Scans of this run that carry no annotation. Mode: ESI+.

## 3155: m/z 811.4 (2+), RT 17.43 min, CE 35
666.2|15.8, 679.9|20.0, 680.5|45.8, 722.7|12.2, 736.4|33.2, 737.0|100.0,
788.3|17.8, 793.5|10.7, 1164.5|10.1, 1165.5|19.1

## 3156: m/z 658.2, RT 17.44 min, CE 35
333.1|91.4, 334.1|100.0, 441.3|18.7, 442.2|12.1, 495.0|27.3, 496.1|68.2

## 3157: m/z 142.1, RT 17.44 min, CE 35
56.3|8.7, 60.4|7.1, 98.2|7.3, 99.1|5.0, 100.2|11.9, 114.2|11.0,
121.8|100.0, 124.2|18.9, 125.3|10.6, 130.6|40.4

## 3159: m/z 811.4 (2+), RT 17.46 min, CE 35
666.5|14.9, 680.2|64.9, 681.0|23.7, 722.9|20.7, 736.7|100.0, 737.5|40.1,
788.5|25.3, 793.7|14.6, 1164.5|9.8, 1165.5|20.4

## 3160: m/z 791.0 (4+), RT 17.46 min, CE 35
770.8|18.9, 775.0|57.1, 775.7|100.0, 951.4|41.2, 963.7|38.4, 979.8|17.9,
1000.2|25.3, 1000.8|29.3, 1005.7|23.3, 1011.0|24.6

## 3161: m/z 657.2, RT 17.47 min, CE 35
333.1|100.0, 441.1|8.6, 481.3|8.5, 494.9|44.0

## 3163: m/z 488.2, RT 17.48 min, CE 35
175.1|33.1, 177.2|17.2, 193.2|57.4, 211.2|57.3, 229.1|33.6, 291.1|100.0,
308.9|62.0, 373.1|28.4, 389.8|10.7, 468.6|11.8

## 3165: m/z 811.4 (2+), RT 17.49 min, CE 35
666.4|15.4, 680.4|72.3, 722.8|14.4, 728.1|8.8, 736.8|100.0, 737.5|29.4,
788.5|19.8, 1164.5|9.3, 1165.5|19.2, 1222.6|8.7

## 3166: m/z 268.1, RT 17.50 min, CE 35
222.1|100.0, 249.9|69.5

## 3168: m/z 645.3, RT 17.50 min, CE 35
439.0|67.5, 444.1|81.2, 465.0|55.6, 483.1|64.9, 511.2|59.2, 578.7|73.1,
584.0|60.5, 595.1|89.9, 627.0|95.0, 628.8|100.0

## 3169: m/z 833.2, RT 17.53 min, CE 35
332.1|11.5, 347.1|100.0, 508.9|30.8, 670.9|31.4

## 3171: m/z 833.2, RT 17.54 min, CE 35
332.2|8.8, 347.1|100.0, 509.0|37.4, 670.9|24.7

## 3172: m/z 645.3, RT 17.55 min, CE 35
436.3|72.9, 465.1|100.0, 511.0|26.1, 555.7|42.7, 609.6|24.1, 622.0|53.2,
624.4|64.5, 626.2|80.5, 627.1|61.8, 628.0|76.8

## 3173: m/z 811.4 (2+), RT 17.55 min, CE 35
666.2|9.2, 679.8|9.0, 680.5|43.0, 722.9|14.0, 736.9|100.0, 788.5|19.6,
793.6|7.6, 1164.5|6.7, 1165.4|12.7, 1222.6|7.0

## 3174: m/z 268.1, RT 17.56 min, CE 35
222.1|100.0, 249.9|74.8

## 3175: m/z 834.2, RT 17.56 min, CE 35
331.6|6.2, 332.3|12.0, 347.2|100.0, 348.2|78.0, 509.0|25.9, 510.0|48.4,
671.2|10.5, 671.9|38.5, 752.0|6.1, 802.4|9.7

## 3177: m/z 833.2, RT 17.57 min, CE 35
332.2|10.5, 347.0|100.0, 509.0|48.2, 670.9|26.9

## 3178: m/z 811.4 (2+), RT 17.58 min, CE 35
666.3|13.2, 680.3|50.1, 722.8|8.4, 723.4|7.6, 737.0|100.0, 788.4|16.0,
793.6|11.6, 1066.6|6.9, 1164.6|10.0, 1165.5|12.9

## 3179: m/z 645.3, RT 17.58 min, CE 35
347.2|29.2, 351.0|23.5, 433.3|24.0, 436.1|100.0, 461.6|28.2, 469.1|40.4,
566.0|38.3, 597.9|69.9, 606.5|59.3, 627.0|79.0

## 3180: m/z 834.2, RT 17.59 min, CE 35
332.0|20.0, 347.1|98.0, 348.2|100.0, 509.0|33.8, 510.0|71.3, 671.2|12.8,
672.0|52.2, 681.9|8.3, 752.3|18.9, 802.4|9.2

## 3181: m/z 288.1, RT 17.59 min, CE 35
95.2|41.3, 112.2|100.0, 138.1|43.2, 177.1|96.1, 270.1|49.1

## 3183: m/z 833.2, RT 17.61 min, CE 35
332.1|12.2, 347.1|100.0, 508.9|43.0, 670.9|27.1

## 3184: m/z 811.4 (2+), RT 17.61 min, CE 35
666.2|12.2, 680.3|47.6, 681.0|13.5, 723.0|13.7, 736.8|100.0, 737.5|30.5,
788.3|17.6, 789.0|9.3, 793.6|10.2, 1165.5|19.3

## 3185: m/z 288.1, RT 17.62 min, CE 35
95.2|41.6, 112.2|97.4, 138.2|42.9, 177.1|100.0, 270.2|57.1

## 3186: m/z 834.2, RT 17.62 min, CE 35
332.1|17.2, 333.1|12.7, 347.1|100.0, 348.1|81.2, 509.2|34.8, 510.1|71.8,
671.0|9.6, 672.0|33.9, 752.3|23.1, 802.0|10.4

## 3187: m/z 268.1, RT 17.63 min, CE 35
222.1|100.0, 249.9|72.4

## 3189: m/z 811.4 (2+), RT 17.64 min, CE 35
666.5|10.9, 680.2|54.6, 680.9|15.3, 723.0|15.7, 736.7|100.0, 737.5|28.4,
788.5|21.7, 793.6|11.8, 1164.5|9.2, 1165.5|17.9

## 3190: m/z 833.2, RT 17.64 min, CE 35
332.2|4.0, 347.1|100.0, 480.2|3.0, 508.9|32.0, 670.9|21.4, 805.9|3.4,
809.3|3.9

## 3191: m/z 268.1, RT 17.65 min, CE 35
222.1|100.0, 250.0|70.5

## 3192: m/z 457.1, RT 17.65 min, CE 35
359.1|3.1, 439.1|100.0

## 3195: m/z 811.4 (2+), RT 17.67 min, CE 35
666.2|10.8, 680.3|57.2, 722.8|8.1, 736.8|100.0, 788.4|18.2, 793.6|6.9,
1066.5|5.7, 1164.5|7.9, 1165.5|14.6, 1222.6|6.6

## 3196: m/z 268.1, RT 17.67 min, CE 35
222.1|100.0, 249.9|72.7

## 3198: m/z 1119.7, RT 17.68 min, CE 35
711.0|69.1, 724.4|91.2, 791.4|41.1, 950.1|58.5, 980.6|46.8, 1080.6|72.3,
1092.6|100.0, 1093.4|90.9, 1096.6|86.2, 1104.3|79.8

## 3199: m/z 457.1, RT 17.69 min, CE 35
359.2|3.2, 439.1|100.0

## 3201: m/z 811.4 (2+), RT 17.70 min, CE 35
666.2|15.0, 680.2|48.3, 680.9|12.5, 722.9|18.6, 736.8|100.0, 737.4|26.4,
788.5|23.4, 793.6|10.7, 1165.5|19.6, 1222.6|7.9

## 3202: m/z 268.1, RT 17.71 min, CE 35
222.1|100.0, 249.9|70.5

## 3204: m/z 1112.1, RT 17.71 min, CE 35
504.8|44.3, 611.8|27.9, 612.5|37.7, 754.7|29.1, 812.0|33.8, 1008.5|57.9,
1009.6|23.5, 1080.0|55.4, 1083.5|100.0, 1089.1|31.4

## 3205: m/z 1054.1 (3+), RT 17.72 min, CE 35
993.9|25.9, 999.3|27.4, 1000.2|23.9, 1017.6|33.6, 1023.0|36.6, 1023.7|21.5,
1027.0|43.7, 1028.5|23.9, 1032.2|26.6, 1032.9|100.0

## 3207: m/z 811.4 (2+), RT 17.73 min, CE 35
666.3|15.8, 680.2|43.3, 680.9|13.0, 722.9|16.1, 736.3|8.4, 737.0|100.0,
788.3|13.3, 789.0|7.5, 1165.5|14.4, 1222.6|8.0

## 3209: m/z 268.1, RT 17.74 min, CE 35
222.1|100.0, 249.9|73.2

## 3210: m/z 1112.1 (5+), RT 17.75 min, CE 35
611.9|13.7, 1079.9|12.2, 1083.5|21.5, 1329.0|20.7, 1361.2|100.0, 1439.2|12.3,
1444.9|44.6, 1445.6|62.4, 1478.0|14.8, 1478.8|36.1

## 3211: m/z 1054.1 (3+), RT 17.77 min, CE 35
978.4|16.3, 1000.1|17.0, 1016.9|13.7, 1023.1|39.2, 1026.9|40.2, 1029.0|23.6,
1032.7|100.0, 1038.8|42.1, 1443.7|18.8, 1499.0|15.2

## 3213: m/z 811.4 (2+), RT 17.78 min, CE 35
666.2|12.4, 680.3|61.4, 722.8|14.9, 736.7|100.0, 737.5|35.3, 788.4|24.1,
793.6|12.5, 1164.5|9.9, 1165.5|22.3, 1222.6|9.3

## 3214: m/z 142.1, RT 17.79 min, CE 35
96.1|3.1, 98.2|5.8, 100.3|7.2, 114.2|6.9, 121.8|100.0, 124.2|13.3,
125.3|7.4, 130.5|18.6

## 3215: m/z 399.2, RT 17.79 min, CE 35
131.2|19.4, 148.3|7.2, 161.2|16.3, 163.2|93.4, 201.1|17.3, 205.2|6.5,
219.1|20.8, 237.2|100.0, 278.2|5.5, 324.5|8.5

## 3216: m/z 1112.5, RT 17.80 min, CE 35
504.9|22.5, 611.8|49.9, 612.7|40.9, 812.4|41.2, 980.3|18.3, 1008.6|21.7,
1009.7|18.6, 1083.4|53.4, 1085.9|19.3, 1089.3|100.0

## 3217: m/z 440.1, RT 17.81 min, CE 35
422.1|100.0, 423.2|10.0

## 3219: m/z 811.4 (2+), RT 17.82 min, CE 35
666.5|14.7, 680.2|54.9, 681.0|13.0, 722.7|12.0, 736.4|21.2, 737.1|100.0,
788.5|16.6, 793.6|10.0, 1164.5|8.9, 1165.5|21.0

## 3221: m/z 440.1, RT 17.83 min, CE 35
422.1|100.0, 423.1|10.4

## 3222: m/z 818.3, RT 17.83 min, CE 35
379.1|22.4, 572.9|21.9, 590.3|16.7, 680.0|58.0, 722.4|21.3, 736.4|74.2,
744.5|14.1, 777.8|32.0, 786.4|100.0, 800.8|20.8

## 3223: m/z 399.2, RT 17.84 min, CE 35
131.2|35.0, 163.3|100.0, 201.2|22.7, 205.2|8.9, 237.2|92.8, 298.2|8.4,
321.2|8.6, 324.5|15.2, 354.4|9.0, 380.9|16.5

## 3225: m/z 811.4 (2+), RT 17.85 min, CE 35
666.2|9.5, 680.3|50.2, 722.7|11.3, 736.9|100.0, 788.5|18.0, 793.5|8.3,
1066.5|4.9, 1164.5|6.2, 1165.5|13.7, 1222.6|5.7

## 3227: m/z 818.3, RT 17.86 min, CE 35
379.1|12.3, 572.8|18.4, 665.9|24.6, 679.9|63.9, 688.0|19.6, 736.3|53.5,
744.4|20.3, 777.7|57.4, 786.6|100.0, 801.1|19.2

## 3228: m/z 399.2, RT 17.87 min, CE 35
131.2|21.2, 163.1|61.4, 219.3|19.7, 237.0|100.0, 310.1|19.6, 311.3|17.4,
342.0|18.4, 381.3|27.5, 389.5|21.6, 390.7|23.1

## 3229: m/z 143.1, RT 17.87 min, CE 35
97.3|5.4, 102.1|9.8, 122.8|3.8, 125.1|100.0

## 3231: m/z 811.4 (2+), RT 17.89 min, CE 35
666.2|10.6, 680.3|57.3, 722.7|9.8, 736.9|100.0, 788.4|18.5, 793.9|7.2,
1066.5|6.5, 1164.7|11.3, 1165.6|13.8, 1222.5|7.8

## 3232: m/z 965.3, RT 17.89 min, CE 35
297.3|23.2, 502.3|14.2, 517.5|31.0, 604.9|23.3, 606.3|10.0, 617.5|38.4,
681.2|13.4, 813.1|26.0, 884.7|100.0

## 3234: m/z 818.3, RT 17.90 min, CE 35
379.1|16.9, 665.8|44.2, 679.9|60.6, 687.7|19.2, 722.6|34.6, 736.3|85.1,
777.8|58.8, 786.4|100.0, 787.1|16.9, 800.8|15.9

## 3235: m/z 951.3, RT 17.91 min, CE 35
389.4|43.8, 564.0|65.4, 625.8|7.6, 753.3|25.2, 822.1|100.0, 833.0|28.0,
891.3|18.2, 934.2|40.0

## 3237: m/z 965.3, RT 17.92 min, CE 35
626.3|4.4, 743.4|4.4, 784.3|4.9, 943.2|100.0, 948.2|45.1, 953.6|63.8

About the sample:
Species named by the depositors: Spinacia oleracea
Instrument: LTQ-FT (Thermo Fisher Scientific)
Sample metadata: cultivar: Wasesaradaakari; organism: Spinacia oleracea; tissue: leaf
Study: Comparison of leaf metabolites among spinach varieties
